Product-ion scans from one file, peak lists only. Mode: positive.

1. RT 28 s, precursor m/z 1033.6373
400.2145:89
441.2702:92
458.2968:100
476.3096:90
485.2993:98
529.3264:89
547.3322:72
630.7364:75
916.5762:91
1030.6304:90

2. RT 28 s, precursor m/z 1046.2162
441.2654:73
519.5478:61
554.8781:70
678.4361:75
995.2197:100

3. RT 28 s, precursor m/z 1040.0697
542.0522:100
592.8144:95

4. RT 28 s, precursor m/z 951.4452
415.2515:42
441.2708:100
485.2959:48
502.3259:43
529.3194:37
705.4214:38
767.4736:39
811.5044:37
854.5245:43
943.5688:55

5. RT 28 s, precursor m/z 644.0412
415.2553:97
441.2680:25
459.2800:100
547.3380:46
591.3530:30
608.3894:39
609.3922:26
635.3854:42

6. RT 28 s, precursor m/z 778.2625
415.2545:89
441.2734:64
459.2806:100
485.3001:52
503.3095:50
529.3253:69
566.8182:54
608.3917:52

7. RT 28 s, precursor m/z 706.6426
415.2541:100
459.2709:61
476.3033:74
503.3100:99
516.3182:55
548.3546:60
635.3850:66

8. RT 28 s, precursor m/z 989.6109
415.2569:56
441.2708:53
459.2793:58
503.3081:91
546.3486:47
590.3770:59
617.3785:53
679.4127:48
898.5595:100
916.5728:56

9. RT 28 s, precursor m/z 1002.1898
503.3076:78
573.3483:65
763.5202:65
810.5213:70
811.4873:76
828.5135:67
899.5566:64
942.5843:100
943.5721:68
986.6169:69

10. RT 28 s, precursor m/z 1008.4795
414.2727:57
415.2598:59
441.2703:67
476.3067:58
485.2976:100
546.3511:51
839.8390:75
865.9216:63
899.5521:71
942.5901:77

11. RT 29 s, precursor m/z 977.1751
415.2573:85
459.2847:77
476.3080:65
503.3153:66
529.3239:81
547.3401:100
828.5215:73
855.5331:57
870.0308:59
899.5502:73

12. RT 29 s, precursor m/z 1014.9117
414.2724:73
441.2698:93
485.3008:69
523.6517:70
529.3228:100
635.3876:68
986.5954:93

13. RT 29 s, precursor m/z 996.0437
415.2551:57
441.2704:66
502.3227:57
503.3133:61
529.3232:84
532.3384:78
800.5951:70
916.5663:90
942.5894:100
943.2506:76

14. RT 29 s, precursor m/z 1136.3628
441.2704:100
485.2973:75
617.3819:80
705.4421:78
740.4660:66
899.5574:77
942.5725:73
1013.5953:71
1048.6545:89
1119.6694:72

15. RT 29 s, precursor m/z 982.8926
414.2686:32
415.2550:37
441.2718:100
485.2970:33
547.3362:34
591.3682:39
634.4044:41
696.4424:33
723.4435:35
855.5345:39

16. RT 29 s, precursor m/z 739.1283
415.2525:100
445.8526:46
503.3082:51
591.3624:67
632.9344:42
635.3881:45

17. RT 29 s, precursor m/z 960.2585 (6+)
397.2429:100
415.2567:42
546.3453:36
678.4277:34
679.4175:35
988.6340:38
1163.7065:35
1312.7979:44
1313.8190:35
1339.8219:34

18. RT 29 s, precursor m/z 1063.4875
441.2711:56
458.2982:43
502.3262:47
529.3234:100
573.3483:48
828.5231:60
899.5521:53
960.5922:51
1030.6415:62
1031.6335:88

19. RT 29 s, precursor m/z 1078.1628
415.2580:34
441.2727:100
459.2820:32
529.3221:40
617.3693:39
811.5169:58
942.5789:35
1030.6488:34
1031.6270:41
1075.6571:36

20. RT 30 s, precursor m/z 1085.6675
414.2694:71
441.2705:100
485.2964:70
678.4256:71
767.4757:74
854.5349:67
942.5868:80
960.5926:66
986.6128:71
988.1292:69

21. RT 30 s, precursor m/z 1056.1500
414.2701:52
415.2542:48
502.3229:50
529.3215:100
634.4045:48
661.4010:54
810.5041:60
986.6094:46
1030.6324:57
1031.6440:47

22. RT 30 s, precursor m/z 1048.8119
415.2537:100
441.2689:56
485.2921:46
547.3389:52
571.3351:43
591.3698:48
635.3825:42
872.5550:50
1004.6167:55
1030.6533:43

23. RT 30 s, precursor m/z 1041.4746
415.2567:50
441.2657:100
458.3008:39
529.3278:59
722.4494:43
855.5391:41
885.5448:40
898.5632:38
943.5899:35
1030.6278:49

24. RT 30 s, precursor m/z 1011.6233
415.2521:44
441.2751:100
459.2854:45
485.2975:42
529.3218:45
679.4244:38
810.5037:49
872.5432:44
900.5549:42
1004.6163:58

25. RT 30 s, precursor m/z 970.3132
414.2715:70
415.2621:65
441.2697:67
503.3080:87
635.4003:96
661.4001:100
679.4264:67
854.5446:76
855.5272:85
943.5629:97

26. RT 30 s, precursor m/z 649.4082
415.2569:100
459.2828:63
503.3080:71
547.3326:65
550.3508:48
601.2263:43

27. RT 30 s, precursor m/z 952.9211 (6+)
397.2480:50
441.2711:63
503.3161:58
595.0797:59
882.0927:60
2078.8313:100
3204.8582:81

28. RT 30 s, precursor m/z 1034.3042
441.2697:81
458.2959:94
459.2820:95
485.2938:78
661.4108:75
767.4733:80
810.5012:94
855.5296:100
960.6006:82
987.6023:87

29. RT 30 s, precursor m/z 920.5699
415.2544:64
441.2690:99
485.2968:89
573.3468:72
591.3606:66
635.3920:59
811.4919:73
854.5319:75
898.5596:100
899.5536:76

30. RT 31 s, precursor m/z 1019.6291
414.2675:89
441.2708:78
502.3163:64
541.3346:66
573.3517:80
854.5235:71
898.3188:76
943.5678:68
986.6086:100
987.6178:68

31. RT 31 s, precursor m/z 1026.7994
415.2515:75
441.2698:100
459.2858:59
546.3472:77
573.3467:77
591.3616:63
678.4307:58
750.0342:60
854.5340:57
855.5317:56

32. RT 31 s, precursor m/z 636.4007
415.2529:95
416.2566:22
441.2676:51
459.2792:100
485.2989:28
503.3087:68
520.3361:21
547.3350:49
564.3636:28
591.3625:74

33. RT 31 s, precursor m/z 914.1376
415.2547:100
441.2741:75
459.2859:60
482.9261:56
503.3116:86
531.3446:61
547.3375:59
558.3553:51
591.3627:80
872.5337:69

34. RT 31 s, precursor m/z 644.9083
415.2540:100
459.2812:48
460.2848:21
503.3116:82
547.3397:33
627.2656:21
635.4000:22

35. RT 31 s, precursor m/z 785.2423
473.3047:95
503.3035:96
529.9461:72
588.4172:100
613.3657:87

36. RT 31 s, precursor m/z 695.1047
503.3175:77
547.3370:100
569.2885:81

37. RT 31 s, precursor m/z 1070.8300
441.2686:99
459.2805:71
546.3484:66
590.3804:71
689.8580:62
831.4420:69
854.5331:69
987.5948:81
1030.6418:100
1048.6613:92

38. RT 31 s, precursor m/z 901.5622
415.2561:70
441.2709:90
459.2874:72
502.3280:77
503.3111:87
635.4053:74
704.9882:74
723.4440:90
854.5300:100
872.1534:71

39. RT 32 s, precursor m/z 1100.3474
414.2702:100
548.2084:70
773.9677:85

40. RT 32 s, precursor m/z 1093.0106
441.2735:100
537.0869:71
594.1608:81

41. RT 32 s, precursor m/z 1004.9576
441.2731:65
540.8668:77
547.3392:100
793.1490:91

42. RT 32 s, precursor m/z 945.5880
547.3337:88
720.4456:100

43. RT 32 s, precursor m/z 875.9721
503.3102:71
722.6419:86
725.4622:79
755.6395:100

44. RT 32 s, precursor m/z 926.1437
401.7185:82
430.1575:86
434.1713:90
437.2592:87
459.2796:100
601.3828:92
604.2778:97
631.6393:96
640.3524:82
776.4957:97

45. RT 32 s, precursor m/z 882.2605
415.9251:100
492.5886:92
859.0062:100

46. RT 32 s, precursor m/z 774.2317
415.2548:94
729.6271:100

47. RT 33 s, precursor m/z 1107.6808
476.7318:99
519.4299:100
834.9967:94

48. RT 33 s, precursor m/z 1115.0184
432.0449:72
699.4511:77
789.4274:81
986.2269:100
988.6252:78

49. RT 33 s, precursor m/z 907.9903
526.5476:44
809.9701:100

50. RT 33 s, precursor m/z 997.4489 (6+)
414.9377:69
821.2483:74
1087.2911:98
1458.9001:89
1516.8737:77
3176.8064:89
3178.0027:92
4055.4233:100

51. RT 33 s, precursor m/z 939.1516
411.5684:71
542.3313:86
593.3890:88
679.1396:86
917.2673:100

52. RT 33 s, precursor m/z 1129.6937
540.3226:100

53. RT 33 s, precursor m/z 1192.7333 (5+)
553.6050:67
555.8953:62
3386.5144:100
4475.0332:95
5871.5352:100

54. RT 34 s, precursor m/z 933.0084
1517.4125:60
1978.7977:65
2080.4412:69
2472.1958:79
2501.6331:71
3221.9502:99
5099.9229:100

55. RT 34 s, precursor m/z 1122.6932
667.5096:100

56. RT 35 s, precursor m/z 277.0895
277.0892:100
277.1812:2
277.2198:1
277.2506:1

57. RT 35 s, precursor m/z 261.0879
80.9480:6
82.9449:19
104.1071:5
104.9924:1
105.1103:11
140.9040:1
164.9300:5
199.9775:2
220.0194:6
261.0879:100

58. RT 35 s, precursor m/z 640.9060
446.0374:83
632.7073:100

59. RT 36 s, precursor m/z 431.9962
90.9766:10
158.9640:15
159.9675:6
160.0344:9
169.9858:10
226.9513:16
227.9550:18
228.0377:6
296.0266:7
374.0369:100

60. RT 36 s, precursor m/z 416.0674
96.9216:5
104.1068:16
161.0165:3
165.8478:2
221.0184:27
222.8700:3
280.0581:9
280.0917:100
350.1235:2
355.9470:3

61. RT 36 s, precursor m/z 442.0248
169.9858:6
237.9729:3
305.9615:1
350.0312:1
374.0367:100
396.0174:2

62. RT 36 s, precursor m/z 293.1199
96.9219:8
98.9193:7
118.0861:8
119.0895:10
140.0683:100
164.9296:7
186.9122:23
187.9261:6
246.8680:32
279.0327:6

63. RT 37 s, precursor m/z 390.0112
104.1069:8
105.1104:3
185.9601:8
206.0551:23
207.0588:11
254.8994:21
264.0810:10
304.8341:3
322.0391:2
390.0107:100

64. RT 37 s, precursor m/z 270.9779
134.0186:2
135.0028:100
186.9119:6
202.8859:59
220.8963:17

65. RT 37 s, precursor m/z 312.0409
164.9299:12
168.9637:16
176.0083:11
176.0289:10
176.0409:15
176.0657:73
184.9376:81
228.0371:26
244.0110:100
244.8704:7

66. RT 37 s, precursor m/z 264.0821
112.8957:8
134.0188:25
146.9817:13
168.9639:24
196.8780:5
206.0553:69
216.0602:7
228.0370:34
246.0710:22
264.0817:100

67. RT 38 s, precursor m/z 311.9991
164.9300:7
168.9637:17
176.0086:6
176.0267:5
176.0433:6
176.0657:33
184.9376:86
228.0370:25
244.0109:100
252.9248:4

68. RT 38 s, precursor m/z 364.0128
104.1069:10
168.9637:29
180.9041:5
228.0371:100
236.9509:19
236.9920:6
280.0919:11
286.8865:4
296.0250:77
296.0653:16

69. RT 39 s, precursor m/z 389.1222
86.0963:4
104.1070:48
146.9817:11
206.0553:100
228.0372:1
389.1218:7

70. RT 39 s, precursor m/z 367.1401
104.1070:52
184.0733:100
198.0891:2
367.1392:9

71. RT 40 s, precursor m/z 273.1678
273.1670:100

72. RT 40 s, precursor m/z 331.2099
92.1028:1
114.1284:1
168.9633:1
201.0295:2
219.0822:2
228.0375:2
262.8422:2
313.0642:1
331.2089:100

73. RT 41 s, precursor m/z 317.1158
112.8960:12
168.9631:41
180.9042:68
196.8778:100
200.9121:13
202.8855:17
216.8689:11
228.0374:69

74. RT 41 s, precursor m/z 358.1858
86.0965:1
175.1188:7
184.0733:100
358.1852:2

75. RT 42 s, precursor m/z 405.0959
86.0965:1
104.1070:45
162.9555:10
222.0291:100
405.0962:1

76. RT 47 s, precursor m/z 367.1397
104.1070:55
184.0733:100
367.1385:11

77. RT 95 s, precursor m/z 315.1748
91.0542:10
117.0699:100
163.0730:1
203.1284:1

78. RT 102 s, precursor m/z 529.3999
86.0966:2
184.0732:100
511.3941:1
529.3970:3

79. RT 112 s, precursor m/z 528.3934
86.0967:3
104.1070:86
109.0729:2
131.9934:2
168.1986:2
184.0733:100
269.8290:2
510.3794:11
528.3948:26

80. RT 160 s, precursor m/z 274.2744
84.1162:1
85.0609:1
219.5244:1
219.6870:1
274.2740:100

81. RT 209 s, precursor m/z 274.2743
94.2173:1
112.0449:1
112.9522:1
274.2739:100

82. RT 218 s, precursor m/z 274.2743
90.1256:1
113.6242:1
240.7133:1
245.9254:1
274.2739:100

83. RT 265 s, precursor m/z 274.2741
87.8952:1
211.8460:1
267.5864:1
274.2739:100

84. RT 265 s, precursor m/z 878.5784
95.0368:14
324.9803:15
331.1446:15
395.4100:15
415.1751:100
471.2366:59
491.1534:14
527.2997:96
563.2267:17
581.2325:19

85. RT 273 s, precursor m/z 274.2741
122.3480:1
225.1740:1
274.2739:100

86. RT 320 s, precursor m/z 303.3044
82.1040:8
95.0857:12
163.1486:9
164.9290:18
303.3066:100

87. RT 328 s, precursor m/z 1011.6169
71.0022:2
148.9451:3
325.3694:3
347.0385:3
540.8804:4
687.8526:3
1011.6168:100

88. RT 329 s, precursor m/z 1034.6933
106.8956:71
167.0158:79
263.8772:98
358.4233:100

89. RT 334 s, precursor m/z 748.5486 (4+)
237.8460:8
251.8337:9
272.5694:9
528.5782:12
651.1200:11
748.5457:100
1477.7948:14
1487.3461:14
1732.7173:14
2124.2766:16

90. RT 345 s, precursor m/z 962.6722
71.0960:65
80.9895:68
284.8388:74
416.2322:70
421.0924:72
453.9893:100
579.0309:77
872.2358:72

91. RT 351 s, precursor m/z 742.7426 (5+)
491.9154:9
510.7712:9
518.2672:9
528.7802:55
546.7880:100
644.7629:17
677.6661:9
963.6879:9
1043.1656:9
1201.4938:10

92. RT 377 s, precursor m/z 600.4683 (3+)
133.0855:24
177.1119:9
284.8882:5
386.8393:32
404.8471:100
415.2511:36
600.4748:8
660.5620:6
739.9607:7
849.7578:7

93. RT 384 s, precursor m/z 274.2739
91.3677:2
274.2738:100

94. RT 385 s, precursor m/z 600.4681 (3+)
133.0856:25
177.1124:9
284.8878:7
382.8693:6
386.8396:24
404.8476:100
415.2541:43
502.8168:6
600.4696:10
1107.2736:7

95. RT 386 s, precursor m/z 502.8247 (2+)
88.1121:18
164.9298:30
266.8783:18
284.8887:52
306.8705:15
368.8249:20
386.8363:100
404.7977:5
404.8477:69
689.1397:4

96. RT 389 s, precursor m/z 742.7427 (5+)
307.7679:7
510.7704:8
528.7786:49
546.7868:100
626.7563:17
679.2237:8
767.9346:8
2038.0615:12
2449.8071:12
3136.3018:11

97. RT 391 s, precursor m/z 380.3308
89.0598:2
120.9218:1
126.1278:1
274.2939:1
380.3311:100

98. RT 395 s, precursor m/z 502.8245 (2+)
88.1121:27
164.9295:24
266.8786:5
284.8886:55
306.8716:8
368.8260:27
386.8369:100
404.8468:74
952.3041:4
953.5993:4

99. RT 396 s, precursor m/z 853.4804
184.0740:12
286.9908:100
482.4467:9
517.8253:9
532.5782:11
542.0982:11
583.8927:11
707.2104:10
810.1262:13
853.4761:73

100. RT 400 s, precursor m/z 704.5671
86.0964:2
184.0734:100
185.0771:5
186.0771:3

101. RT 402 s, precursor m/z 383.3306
142.9482:12
164.9301:95
177.1277:9
244.8969:9
247.2425:8
262.9079:10
266.8777:43
284.8889:60
365.3226:11
383.3313:100

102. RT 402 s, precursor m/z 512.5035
89.0597:30
133.0856:36
172.9687:4
177.1125:7
198.7639:3
256.2633:26
283.2633:25
327.2001:24
396.7917:14
512.5039:100

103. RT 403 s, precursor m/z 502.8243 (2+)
88.1121:46
91.3743:17
164.9291:20
266.8786:18
284.8899:80
306.8708:18
368.8276:22
386.8366:100
404.8467:85
562.7987:6

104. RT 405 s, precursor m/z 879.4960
109.1150:8
183.8870:8
238.7593:8
286.9891:100
350.6868:8
446.7487:10
484.9783:8
540.3223:9
560.2128:9
879.4973:70

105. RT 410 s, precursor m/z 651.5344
67.9633:9
68.9879:13
79.8783:11
81.0698:13
83.0854:11
95.0857:14
300.3157:13
509.8944:13
651.5339:100

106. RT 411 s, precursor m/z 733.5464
86.0965:2
184.0734:100
185.0771:36
186.0779:28
187.0814:5
409.8523:1
486.2246:1
501.1508:1
549.4871:8
733.5453:5

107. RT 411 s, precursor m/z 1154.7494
516.2445:23
563.2312:30
579.2194:100
635.2852:34
691.3423:83
731.3988:26
745.2794:100
801.3393:26
803.4715:28
859.5222:35

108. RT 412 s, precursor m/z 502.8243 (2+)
88.1123:31
91.3740:7
164.9300:32
262.0439:4
266.8780:19
284.8887:55
306.8705:14
368.8242:20
386.8362:100
404.8477:80

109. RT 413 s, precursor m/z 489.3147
54.7460:2
57.4762:2
62.2663:2
77.8150:2
84.9092:2
96.0518:2
122.6623:2
151.6527:3
489.3155:100

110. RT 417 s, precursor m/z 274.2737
75.0773:1
195.2611:1
256.2645:1
274.2739:100

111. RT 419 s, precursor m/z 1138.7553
219.1749:11
563.2276:100
619.2894:54
675.3506:58
711.2802:8
729.2887:32
731.4108:66
785.3493:8
787.4727:21
843.5375:25

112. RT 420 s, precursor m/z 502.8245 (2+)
88.1121:22
99.7254:4
164.9300:26
266.8787:21
284.8888:59
306.8704:13
368.8271:26
386.8369:100
404.8475:75
733.5107:4

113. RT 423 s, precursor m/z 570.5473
67.0546:10
71.0857:19
89.0595:13
133.0860:11
225.2204:11
385.0828:11
423.4426:10
436.0894:11
472.7083:10
570.5438:100

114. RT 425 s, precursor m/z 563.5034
57.0701:11
69.0702:12
71.0859:11
83.0858:17
85.1015:12
93.0699:10
95.0854:14
219.0633:10
528.0979:10
563.4984:100

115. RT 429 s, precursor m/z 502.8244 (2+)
88.1121:25
91.3744:18
164.9299:24
266.8786:16
284.8886:42
288.8616:5
306.8695:7
368.8264:24
386.8372:100
404.8474:86

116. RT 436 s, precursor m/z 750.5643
184.0733:100
750.5573:5

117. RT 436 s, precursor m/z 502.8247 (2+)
88.1122:25
164.9294:22
266.8781:18
284.8884:56
306.8676:4
368.8274:21
386.8372:100
404.8474:64
614.9034:3
635.2187:3

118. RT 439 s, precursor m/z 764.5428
184.0736:8
195.0030:100
214.1420:2
282.2552:2
296.3389:2
570.5484:13
592.5250:8
764.5416:8

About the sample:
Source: Homo sapiens
Acquired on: Thermo Q Exactive Orbitrap
Material: prostate cancer cells
Genotype: THEM6 knockout 1 (CRISPR)
Strain: 22Rv1
Extract: butanol-methanol 1:1
Sample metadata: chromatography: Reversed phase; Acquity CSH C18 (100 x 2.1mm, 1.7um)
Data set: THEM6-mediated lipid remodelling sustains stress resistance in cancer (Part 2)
